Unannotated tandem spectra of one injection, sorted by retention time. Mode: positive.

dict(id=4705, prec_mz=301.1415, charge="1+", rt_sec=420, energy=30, data={301.1420: 100, 219.1658: 1})

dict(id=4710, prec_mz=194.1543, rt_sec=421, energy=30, data={194.1542: 100, 104.0709: 4, 135.0442: 3, 129.0730: 1, 98.0601: 1})

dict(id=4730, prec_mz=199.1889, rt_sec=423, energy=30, data={199.1890: 100, 74.0967: 2, 100.0756: 1})

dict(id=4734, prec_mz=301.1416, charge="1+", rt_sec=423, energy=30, data={301.1424: 100, 106.0655: 1})

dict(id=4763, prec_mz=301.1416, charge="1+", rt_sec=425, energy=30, data={301.1422: 100, 106.0651: 1})

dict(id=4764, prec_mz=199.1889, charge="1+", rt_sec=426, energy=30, data={199.1890: 100, 74.0965: 1, 100.0757: 1, 83.0858: 1})

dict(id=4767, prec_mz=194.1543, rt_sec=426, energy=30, data={194.1542: 100, 104.0708: 4, 135.0440: 3, 129.0729: 2, 98.0604: 1})

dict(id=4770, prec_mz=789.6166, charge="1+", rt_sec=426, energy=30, data={789.6165: 100, 87.7311: 3, 87.7378: 1, 184.0739: 1})

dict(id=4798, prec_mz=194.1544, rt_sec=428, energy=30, data={194.1542: 100, 104.0708: 3, 135.0442: 3, 98.0604: 2, 129.0730: 1})

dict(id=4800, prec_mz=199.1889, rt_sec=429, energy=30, data={199.1890: 100, 74.0966: 1, 80.9480: 1})

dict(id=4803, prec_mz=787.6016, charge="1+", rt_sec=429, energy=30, data={787.6008: 100, 184.0729: 2, 196.8903: 1, 196.9116: 1})

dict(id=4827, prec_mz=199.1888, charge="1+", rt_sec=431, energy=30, data={199.1889: 100, 74.0965: 2, 80.9479: 1, 100.0758: 1})

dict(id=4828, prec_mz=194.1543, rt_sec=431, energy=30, data={194.1542: 100, 104.0709: 3, 135.0443: 3, 98.0604: 1, 129.0731: 1})

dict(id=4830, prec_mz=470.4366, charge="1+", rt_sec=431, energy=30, data={470.4361: 100, 117.6033: 1})

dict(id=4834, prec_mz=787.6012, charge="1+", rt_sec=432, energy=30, data={787.6009: 100, 196.8898: 1, 196.9121: 1, 184.0738: 1, 304.2185: 1})

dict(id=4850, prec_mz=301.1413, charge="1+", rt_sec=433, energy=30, data={301.1422: 100, 106.0649: 1})

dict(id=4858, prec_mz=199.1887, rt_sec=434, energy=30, data={199.1889: 100, 74.0965: 1, 100.0755: 1})

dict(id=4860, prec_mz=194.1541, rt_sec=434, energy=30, data={194.1541: 100, 135.0441: 3, 104.0708: 2, 98.0601: 1, 129.0727: 1})

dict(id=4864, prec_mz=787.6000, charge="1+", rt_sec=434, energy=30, data={787.6008: 100, 184.0736: 1, 219.9154: 1, 196.9102: 1, 196.8928: 1, 534.1132: 1, 101.8788: 1, 260.3286: 1})

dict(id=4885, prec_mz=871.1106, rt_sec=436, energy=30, data={593.2764: 100, 533.2551: 86, 592.2683: 34, 459.2173: 7, 460.2267: 5, 461.2311: 4, 519.2376: 3, 505.2270: 2, 492.2523: 2, 577.2436: 2, 565.2857: 2, 561.2498: 1, 217.8825: 1})

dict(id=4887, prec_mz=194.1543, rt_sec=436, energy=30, data={194.1542: 100, 135.0442: 3, 104.0708: 1, 98.0601: 1})

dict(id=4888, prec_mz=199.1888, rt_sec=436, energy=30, data={199.1889: 100, 74.0967: 1, 100.0759: 1})

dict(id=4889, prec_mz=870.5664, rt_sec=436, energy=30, data={870.5710: 100, 533.2553: 47, 592.2693: 35, 531.2403: 28, 459.2154: 25, 519.2379: 23, 591.2611: 21, 593.2755: 17, 304.2051: 9, 520.2448: 6, 460.2292: 5, 461.2330: 4, 532.2443: 4, 503.2382: 4, 548.2721: 4, 605.7931: 3, 139.1010: 3, 167.9804: 3, 579.6166: 3, 216.8983: 3, 424.9617: 3, 170.0806: 3})

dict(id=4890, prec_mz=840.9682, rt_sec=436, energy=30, data={561.2459: 100, 383.3659: 47, 518.2639: 46, 562.2515: 40, 762.4291: 22, 534.2700: 22})

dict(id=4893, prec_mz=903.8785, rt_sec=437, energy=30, data={304.2258: 100, 185.7408: 52, 853.9810: 51, 84.5259: 50, 107.2427: 46, 128.6584: 44})

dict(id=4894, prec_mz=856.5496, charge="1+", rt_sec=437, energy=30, data={214.8268: 100, 214.8502: 69, 184.0749: 43, 410.0500: 42, 246.8101: 37, 88.0130: 36})

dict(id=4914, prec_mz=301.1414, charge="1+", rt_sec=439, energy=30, data={301.1423: 100})

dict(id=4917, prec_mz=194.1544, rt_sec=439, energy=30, data={194.1542: 100, 135.0442: 3, 104.0708: 2, 98.0599: 1, 129.0731: 1})

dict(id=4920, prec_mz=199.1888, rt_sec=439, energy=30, data={199.1889: 100, 74.0966: 1, 100.0756: 1})

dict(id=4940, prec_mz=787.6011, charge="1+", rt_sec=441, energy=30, data={787.6008: 100, 196.8904: 1, 184.0742: 1, 196.9117: 1})

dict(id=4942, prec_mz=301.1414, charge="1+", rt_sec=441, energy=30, data={301.1421: 100, 217.8530: 1})

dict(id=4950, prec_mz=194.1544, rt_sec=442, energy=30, data={194.1542: 100, 104.0708: 3, 135.0443: 3, 98.0603: 1, 129.0730: 1})

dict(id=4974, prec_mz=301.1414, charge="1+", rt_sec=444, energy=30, data={301.1425: 100, 106.0652: 1})

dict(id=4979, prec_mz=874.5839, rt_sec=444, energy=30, data={595.2815: 100, 874.5835: 69, 594.2778: 66, 596.2853: 63, 535.2613: 52, 534.2585: 33, 694.6628: 33, 536.2645: 30, 593.2737: 18, 712.6729: 16, 533.2550: 10, 693.6606: 10, 461.2263: 9, 262.2528: 8, 462.2316: 8, 280.2639: 7, 263.2586: 7, 676.6532: 6, 460.2224: 6, 281.2677: 6, 692.6547: 4, 711.6704: 4, 463.2392: 3, 298.2744: 3, 521.2445: 3, 95.0858: 3, 299.2779: 2, 81.0701: 2, 520.2429: 2, 83.0855: 2, 592.2714: 2, 282.2710: 2, 459.2174: 2, 675.6507: 2, 710.6732: 2, 121.1013: 2})

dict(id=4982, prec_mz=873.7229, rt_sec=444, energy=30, data={594.2781: 100, 595.2819: 80, 534.2582: 47, 593.2737: 45, 535.2612: 39, 693.6592: 21, 533.2551: 18, 711.6690: 9, 461.2269: 7, 460.2222: 7, 592.2682: 6, 262.2530: 5, 280.2636: 5, 675.6495: 4, 462.2348: 4, 692.6561: 3, 459.2188: 3, 281.2674: 3, 263.2596: 3, 520.2411: 2, 298.2747: 2, 521.2456: 2, 463.2374: 2, 97.0594: 2, 493.2558: 1, 710.6689: 1, 492.2482: 1, 95.0856: 1, 299.2780: 1, 81.0699: 1, 506.2234: 1, 519.2331: 1, 566.2906: 1, 579.2545: 1, 97.0676: 1, 578.2453: 1})

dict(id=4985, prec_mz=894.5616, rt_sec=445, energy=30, data={540.2451: 100, 539.2421: 66, 894.5486: 36, 616.2599: 12, 615.2546: 9, 555.2254: 5, 556.2289: 4, 511.2041: 3, 510.2028: 2, 597.4891: 2, 584.2324: 2, 614.2433: 1, 583.2267: 1, 538.2341: 1, 500.3181: 1, 524.2159: 1, 525.2189: 1, 135.0541: 1, 571.2652: 1})

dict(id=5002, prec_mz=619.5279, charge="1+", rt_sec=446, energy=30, data={619.5279: 100, 154.8741: 1})

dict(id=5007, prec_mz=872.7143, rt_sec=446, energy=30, data={594.2794: 100, 593.2747: 85, 534.2584: 54, 533.2551: 37, 592.2686: 16, 460.2224: 8, 459.2190: 5, 461.2308: 4, 692.6570: 3, 520.2411: 3, 462.2374: 2, 492.2483: 2, 519.2353: 2, 578.2485: 1, 566.2908: 1, 96.9480: 1, 561.2492: 1, 710.6646: 1, 506.2196: 1})

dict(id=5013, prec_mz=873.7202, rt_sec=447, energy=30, data={594.2783: 100, 595.2822: 76, 593.2739: 43, 534.2584: 42, 535.2615: 34, 533.2553: 16, 592.2699: 6, 460.2212: 6, 461.2271: 5, 693.6595: 3, 462.2349: 3, 520.2411: 2, 521.2456: 2, 459.2194: 2, 463.2386: 1, 97.0594: 1, 493.2577: 1, 566.2885: 1, 492.2516: 1, 506.2217: 1, 711.6710: 1})

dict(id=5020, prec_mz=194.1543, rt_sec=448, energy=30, data={194.1542: 100, 104.0707: 2, 135.0441: 2, 98.0603: 2, 129.0733: 1})

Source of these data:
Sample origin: Arabidopsis thaliana
Acquired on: Thermo Q Exactive HF hybrid Orbitrap
Material: plant tissue
Method: lipidomics, CSH C18, positive mode
Data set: Arabidopsis Nit1 knockout metabolomics
